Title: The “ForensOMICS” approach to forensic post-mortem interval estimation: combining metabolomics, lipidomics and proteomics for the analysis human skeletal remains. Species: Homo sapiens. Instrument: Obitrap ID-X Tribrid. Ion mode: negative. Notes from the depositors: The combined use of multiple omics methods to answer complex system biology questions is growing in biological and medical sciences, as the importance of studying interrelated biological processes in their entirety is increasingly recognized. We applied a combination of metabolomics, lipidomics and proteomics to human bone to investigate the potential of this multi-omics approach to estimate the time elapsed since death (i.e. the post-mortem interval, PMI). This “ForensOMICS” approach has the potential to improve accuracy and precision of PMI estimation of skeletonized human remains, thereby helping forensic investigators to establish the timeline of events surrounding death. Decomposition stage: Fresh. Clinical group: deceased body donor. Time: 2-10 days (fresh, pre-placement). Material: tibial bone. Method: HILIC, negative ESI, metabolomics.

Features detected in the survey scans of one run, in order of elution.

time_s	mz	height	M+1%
491	702.808	3.3e4	-
491	844.596	3.1e4	-
491	1063.720	3.0e4	-
491	1109.705	2.9e4	-
492	985.694	1.2e5	-
492	811.587	7.5e4	-
492	510.879	5.6e4	-
492	942.711	4.6e4	-
492	975.672	4.3e4	79
492	828.583	3.9e4	-
492	626.534	3.8e4	-
492	904.655	3.5e4	-
492	722.405	3.3e4	-
492	498.846	3.1e4	-
492	650.866	8.8e4	-
492	436.875	7.0e4	-
492	791.627	5.4e4	-
492	854.598	4.7e4	57
492	566.833	3.5e4	-
492	757.558	3.0e4	-
493	483.326	1.0e5	34
493	960.679	7.6e4	-
493	504.863	6.1e4	-
493	638.831	3.3e4	-
493	658.366	3.1e4	-
493	931.721	1.4e5	63
493	723.576	1.0e5	55
493	1045.713	8.7e4	-
493	1042.721	8.4e4	45
493	610.539	8.2e4	-
493	368.888	8.2e4	-
493	574.495	6.4e4	-
493	977.731	5.3e4	-
493	756.545	3.0e4	-
494	643.374	8.2e4	-
494	827.579	4.2e4	-
494	951.666	4.0e4	-
494	719.576	3.5e4	-
494	821.649	3.3e4	-
494	612.388	3.2e4	-
494	920.598	3.0e4	-
494	720.408	5.7e4	-
494	831.561	5.4e4	-
494	726.542	4.4e4	-
494	1082.695	3.9e4	76
494	700.411	3.5e4	-
495	709.560	8.3e4	64
495	495.360	3.3e4	-
495	915.652	3.0e4	-
496	609.344	1.0e5	54
496	817.578	8.7e4	41
496	874.572	5.8e4	-
496	965.615	1.4e5	46
496	815.637	1.3e5	65
496	805.578	1.2e5	-
496	959.598	7.9e4	-
496	875.620	6.2e4	61
496	795.558	4.7e4	78
496	873.565	4.7e4	-
496	887.599	4.4e4	-
496	1033.602	4.1e4	-
496	968.686	3.8e4	-
496	721.410	3.7e4	-
496	1039.701	3.1e4	-
496	1183.950	3.1e4	-
497	986.696	8.9e4	-
497	1027.585	4.5e4	70
497	622.539	4.3e4	-
497	769.579	3.0e4	-
497	1049.739	3.2e4	-
498	861.668	3.1e4	-
499	899.581	1.3e5	-
499	821.612	1.3e5	72
499	835.590	1.1e5	63
499	861.583	6.9e4	-
499	843.593	6.7e4	43
499	1007.588	6.7e4	57
499	801.583	5.2e4	-
499	967.568	5.0e4	-
499	1069.557	4.1e4	-
499	902.640	3.4e4	-
499	611.381	3.0e4	-
499	1029.538	2.9e4	-
499	900.588	1.4e5	39
499	1095.880	1.1e5	79
499	933.582	1.0e5	48
499	821.570	8.0e4	59
499	743.601	8.0e4	56
499	1062.742	6.3e4	88
499	961.550	5.7e4	65
499	881.628	3.4e4	-
499	905.629	2.9e4	-
500	799.584	1.2e5	-
500	793.597	1.1e5	53
500	893.564	1.1e5	50
500	1001.569	5.8e4	-
500	1020.701	4.7e4	-
500	948.658	3.9e4	-
500	1075.576	3.5e4	-
500	847.628	1.1e5	81
500	689.392	7.4e4	-
500	901.637	5.2e4	-
500	968.573	4.6e4	-
500	1055.607	3.2e4	-
501	530.368	1.4e5	-
501	1059.618	1.2e5	63
501	686.427	1.1e5	-
501	913.611	9.9e4	-
501	477.342	4.9e4	-
501	795.632	1.4e5	48
501	981.600	4.4e4	-
501	915.613	3.3e4	-
501	969.636	3.0e4	-
502	1053.600	1.2e5	60
502	956.706	9.3e4	-
502	592.529	7.8e4	31
502	1121.588	5.9e4	61
502	907.621	5.5e4	-
502	1127.605	5.4e4	53
502	1088.758	4.7e4	59
502	790.404	4.5e4	-
502	1189.574	4.3e4	-
502	1193.934	4.2e4	-
503	847.654	1.3e5	-
503	421.297	8.9e4	-
503	600.374	6.6e4	-
503	929.704	5.2e4	37
503	873.649	4.0e4	-
503	831.559	3.4e4	-
503	799.427	3.2e4	-
503	1057.751	3.0e4	-
503	416.282	9.0e4	34
503	914.613	6.4e4	-
503	1044.700	4.7e4	-
503	859.668	4.7e4	-
503	787.606	3.4e4	-
503	872.652	3.4e4	-
503	469.127	3.0e4	-
503	934.741	3.0e4	-
504	839.620	1.4e5	-
504	917.706	1.3e5	62
504	819.612	1.2e5	56
504	887.598	5.7e4	64
504	1028.707	3.9e4	-
504	972.660	3.5e4	62
504	1017.757	1.4e5	69
504	769.615	8.5e4	62
504	519.389	8.0e4	-
504	816.641	7.0e4	42
504	1027.585	6.9e4	62
504	1095.571	4.4e4	-
504	1101.589	3.7e4	-
505	959.598	1.0e5	50
505	805.579	7.8e4	-
505	1033.602	7.0e4	57
505	656.498	4.0e4	-
505	733.438	7.5e4	-
505	844.632	4.5e4	-
505	491.400	3.9e4	-
505	937.627	3.2e4	-
506	881.669	4.5e4	48
506	956.647	3.1e4	-
507	799.584	1.2e5	57
507	368.245	7.7e4	-
507	588.511	5.0e4	-
507	1029.538	4.7e4	-
507	895.644	4.4e4	-
507	744.552	3.8e4	-
507	791.405	3.6e4	-
507	446.261	3.2e4	-
507	694.597	3.1e4	-
507	1095.880	1.1e5	76
507	1167.920	5.7e4	88
507	967.568	5.3e4	65
507	1063.742	4.8e4	-
507	781.567	4.3e4	-
507	370.159	4.0e4	-
507	377.299	3.4e4	-
507	822.571	3.3e4	-
507	948.660	3.3e4	-
507	676.391	3.2e4	-
507	583.213	3.1e4	-
507	1002.692	3.0e4	-
508	899.581	1.2e5	-
508	893.564	7.9e4	-
508	826.603	6.6e4	-
508	961.551	5.6e4	-
508	1074.749	3.2e4	-
508	756.545	3.2e4	-
508	759.575	9.1e4	73
508	568.529	8.2e4	44
508	931.683	3.9e4	76
509	848.584	4.7e4	-
509	629.474	4.6e4	-
509	881.627	4.2e4	-
509	625.448	3.8e4	-
509	406.305	3.4e4	-
510	955.703	1.3e5	-
510	913.692	1.0e5	71
510	825.601	1.0e5	-
510	919.584	9.7e4	61
510	852.623	8.6e4	60
510	1046.714	7.0e4	-
510	987.566	6.5e4	48
510	993.583	5.6e4	53
510	827.600	4.7e4	-
510	370.242	3.8e4	-
510	772.375	3.3e4	-
510	1121.895	1.1e5	67
510	463.326	4.9e4	-
510	1193.934	4.1e4	112
510	1057.754	3.5e4	-
510	1102.705	2.9e4	-
511	627.474	1.3e5	42
511	1034.724	1.2e5	-
511	757.559	6.0e4	56
511	1127.715	5.4e4	-
511	847.580	4.7e4	-
511	841.651	4.2e4	-
511	842.654	4.0e4	-
511	1042.760	3.8e4	-
511	1049.699	3.4e4	-
511	445.258	1.3e5	-
511	851.622	1.1e5	-
511	733.551	7.1e4	64
511	1012.712	6.3e4	-
511	726.475	2.9e4	-
512	1003.704	1.0e5	-
512	687.430	5.5e4	-
512	1002.702	5.4e4	-
512	1027.703	5.3e4	-
512	1055.737	4.1e4	-
512	826.640	4.1e4	-
512	832.660	1.0e5	-
512	653.582	9.8e4	44
512	1029.719	9.0e4	-
512	811.568	5.9e4	-
512	447.907	3.0e4	-
513	680.509	1.4e5	-
513	1047.729	9.9e4	65
513	741.565	9.8e4	-
513	1032.739	6.1e4	-
513	834.654	3.7e4	-
513	379.920	3.6e4	-
513	938.630	3.2e4	-
514	800.623	1.1e5	-
514	933.737	7.0e4	59
514	918.710	4.9e4	-
514	674.462	9.8e4	46
514	911.678	8.3e4	55
514	1011.709	8.3e4	-
514	564.533	7.9e4	39
514	840.625	7.7e4	-
514	706.529	6.1e4	-
514	623.516	4.1e4	-
514	883.642	3.9e4	-
514	718.564	3.0e4	-
515	943.722	9.3e4	62
515	704.547	8.1e4	-
515	1176.080	7.0e4	93
515	646.458	5.5e4	-
515	767.578	5.4e4	-
515	718.853	4.9e4	-
515	858.716	4.0e4	-
515	676.517	3.7e4	-
515	905.666	3.7e4	54
515	1026.761	3.5e4	-
515	644.460	3.1e4	-
515	1038.719	3.0e4	-
515	495.360	2.9e4	-
515	852.654	7.7e4	64
515	801.625	7.1e4	-
515	909.660	7.0e4	57
515	976.692	3.6e4	-
516	941.711	1.1e5	-
516	960.756	5.6e4	-
516	954.649	5.2e4	-
516	502.857	3.5e4	-
516	1079.699	3.2e4	-
517	742.568	5.9e4	-
517	926.657	4.0e4	-
518	973.613	4.1e4	97
518	861.642	4.0e4	-
518	897.700	1.5e5	57
518	979.629	7.7e4	62
518	896.688	3.1e4	-
519	1033.712	1.2e5	-
519	1021.717	1.1e5	-
519	826.639	8.4e4	46
519	833.626	6.6e4	-
519	759.613	6.5e4	61
519	882.630	5.3e4	-
519	1047.619	4.6e4	-
519	1101.697	3.8e4	-
519	915.692	3.6e4	-
519	812.572	3.6e4	-
519	377.300	3.4e4	-
519	783.633	3.4e4	-
519	446.261	3.3e4	-
519	833.451	3.2e4	-
519	652.542	1.2e5	-
519	957.706	9.0e4	49
519	849.667	7.8e4	53
519	952.669	3.0e4	-
520	751.607	1.0e5	57
520	750.532	3.6e4	-
520	638.831	3.6e4	-
520	612.388	3.0e4	-
520	1035.724	7.6e4	63
521	803.637	9.8e4	45
521	1004.706	7.9e4	-
521	737.591	6.7e4	47
522	356.279	1.4e5	35
522	917.668	7.3e4	-
522	953.614	5.5e4	-
522	947.599	4.6e4	55
522	903.653	5.1e4	71
522	993.700	3.0e4	-
523	678.557	1.4e5	62
523	778.626	9.8e4	-
523	757.615	3.5e4	52
523	489.285	3.2e4	-
523	377.243	3.1e4	-
523	869.671	7.5e4	65
523	1142.729	3.4e4	52
523	1015.588	3.1e4	-
524	763.607	1.2e5	51
524	705.576	4.2e4	66
524	649.371	3.7e4	-
524	873.667	3.3e4	-
524	977.685	8.6e4	-
524	908.646	5.4e4	-
524	811.589	4.0e4	-
524	377.299	3.5e4	-
524	956.717	3.4e4	-
525	959.752	9.8e4	-
525	694.596	3.0e4	-
526	1073.745	3.9e4	-
526	395.264	3.0e4	-
526	792.608	8.5e4	51
526	973.612	3.5e4	-
526	1128.718	3.0e4	-
526	899.648	3.0e4	-
526	862.648	2.9e4	-
527	1030.723	7.1e4	-
527	840.470	4.2e4	-
527	1089.721	4.0e4	-
527	1019.704	3.9e4	-
527	625.448	3.3e4	-
527	798.424	3.3e4	-
527	611.381	3.2e4	-
527	726.476	3.0e4	-
527	1038.726	4.6e4	-
527	907.646	4.1e4	-
527	520.391	3.6e4	-
527	559.305	3.3e4	-
527	631.345	3.3e4	-
527	721.410	3.0e4	-
528	952.747	1.3e5	-
528	1016.744	8.4e4	-
528	953.682	6.7e4	-
528	442.892	6.6e4	-
528	762.454	5.3e4	50
528	424.909	4.8e4	-
528	700.583	4.3e4	-
528	1075.762	4.3e4	75
528	668.582	4.0e4	-
528	682.508	3.1e4	-
528	491.324	3.1e4	-
528	634.820	3.0e4	-
528	370.242	3.0e4	-
528	624.555	1.5e5	-
528	920.697	1.4e5	-
528	1031.734	1.1e5	-
528	695.581	9.0e4	43
528	754.548	7.4e4	-
528	436.875	7.1e4	-
528	588.895	6.9e4	-
528	874.610	6.7e4	-
528	925.695	6.3e4	73
528	1049.745	6.1e4	-
528	791.604	5.6e4	-
528	1111.720	5.4e4	66
528	684.337	4.7e4	-
528	510.879	4.4e4	-
528	578.866	3.7e4	-
528	612.389	3.7e4	-
528	765.620	3.7e4	-
528	1046.714	3.6e4	-
528	411.268	3.5e4	-
528	1105.709	3.4e4	-
528	700.411	3.4e4	-
528	752.410	3.2e4	-
528	830.536	3.1e4	-
529	1057.711	5.5e4	-
529	673.392	4.3e4	-
529	614.526	4.2e4	-
529	935.751	3.3e4	-
529	676.392	3.0e4	-
529	772.374	3.0e4	-
